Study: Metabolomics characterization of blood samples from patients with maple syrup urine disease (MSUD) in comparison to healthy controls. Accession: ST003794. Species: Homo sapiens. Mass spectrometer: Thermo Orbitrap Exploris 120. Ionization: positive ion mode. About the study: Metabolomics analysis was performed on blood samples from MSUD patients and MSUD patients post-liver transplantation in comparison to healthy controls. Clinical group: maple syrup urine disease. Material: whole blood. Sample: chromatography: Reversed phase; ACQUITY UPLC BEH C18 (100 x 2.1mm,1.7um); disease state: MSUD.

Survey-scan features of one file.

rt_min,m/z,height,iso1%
0.61,642.1074,2.4e5,-
0.61,73.2741,2.0e5,-
0.61,342.0151,1.8e5,-
0.61,73.5255,1.3e5,-
0.61,686.0060,1.2e5,-
0.61,629.1530,1.1e5,-
0.61,499.2136,1.0e5,-
0.61,133.9049,9.1e4,-
0.62,350.0154,1.2e6,11
0.62,359.0071,1.1e6,12
0.62,73.2748,1.0e6,-
0.62,390.9882,9.1e5,16
0.62,331.0453,6.2e5,-
0.62,358.0102,2.8e5,-
0.62,623.1357,2.4e5,-
0.62,238.0381,1.9e5,-
0.62,272.1063,1.5e5,-
0.62,255.2317,1.4e5,-
0.62,676.2409,1.3e5,-
0.62,167.1542,1.3e5,-
0.62,375.2237,1.3e5,-
0.62,607.1713,1.2e5,-
0.62,700.0132,1.2e5,-
0.62,353.0106,1.2e5,-
0.62,198.1237,9.7e4,-
0.62,74.0964,8.8e5,-
0.62,647.1024,5.6e5,26
0.62,369.3516,3.0e5,-
0.62,518.2963,2.5e5,-
0.62,651.0985,2.1e5,-
0.62,287.1973,1.8e5,-
0.62,186.1059,1.6e5,-
0.62,102.1280,1.6e5,-
0.62,257.0744,9.8e4,-
0.62,231.6008,5.5e5,-
0.62,394.9832,4.5e5,-
0.62,603.1536,1.5e5,-
0.62,159.1128,1.4e5,-
0.62,245.0827,1.3e5,-
0.62,429.0221,1.0e5,-
0.63,357.0083,1.4e6,-
0.63,522.2032,8.9e5,19
0.63,236.0958,7.1e5,-
0.63,797.2674,6.8e5,33
0.63,274.1030,3.3e5,-
0.63,132.0657,3.0e5,-
0.63,292.1034,2.6e5,-
0.63,166.0261,1.8e5,-
0.63,224.0632,1.5e5,-
0.63,229.1295,1.4e5,-
0.63,396.9807,1.3e5,-
0.63,660.0829,1.2e5,-
0.63,850.1786,1.1e5,-
0.63,168.9897,1.0e5,-
0.63,298.0817,8.9e4,-
0.63,274.0921,1.4e6,16
0.63,244.1114,3.6e5,-
0.63,527.1585,2.9e5,23
0.63,505.1765,1.5e5,-
0.63,128.9044,1.4e5,-
0.63,136.0427,1.4e5,-
0.63,285.2792,9.9e4,-
0.64,131.0816,3.2e5,-
0.64,205.1183,2.9e5,-
0.64,315.0679,2.8e5,-
0.64,723.1641,2.5e5,-
0.64,177.0870,2.2e5,-
0.64,487.1657,1.9e5,-
0.64,462.1944,1.6e5,-
0.64,256.2635,1.1e5,-
0.64,188.0917,1.0e5,-
0.64,269.2116,9.8e4,-
0.64,332.0498,8.9e4,-
0.64,119.0163,3.0e5,-
0.64,294.1116,2.1e5,-
0.64,361.2223,1.6e5,-
0.64,229.0879,1.3e5,-
0.64,272.0656,1.3e5,-
0.64,237.0966,1.2e5,-
0.64,232.1025,1.2e5,-
0.64,315.0917,1.1e5,-
0.64,139.1231,1.1e5,-
0.64,176.0917,1.0e5,-
0.64,314.0846,9.2e4,-
0.64,236.0896,9.2e4,-
0.65,91.0574,1.7e5,-
0.65,277.0684,1.5e5,-
0.65,306.1300,1.3e5,-
0.65,141.0659,1.3e5,-
0.65,180.1317,1.2e5,-
0.65,264.0566,9.4e4,-
0.65,189.0869,5.8e5,10
0.65,263.0877,3.0e5,-
0.65,302.0190,2.8e5,-
0.65,324.0588,1.6e5,-
0.65,269.1381,9.5e4,-
0.66,358.2530,1.2e6,10
0.66,308.0645,5.1e5,-
0.66,263.1239,4.8e5,-
0.66,333.0520,4.2e5,-
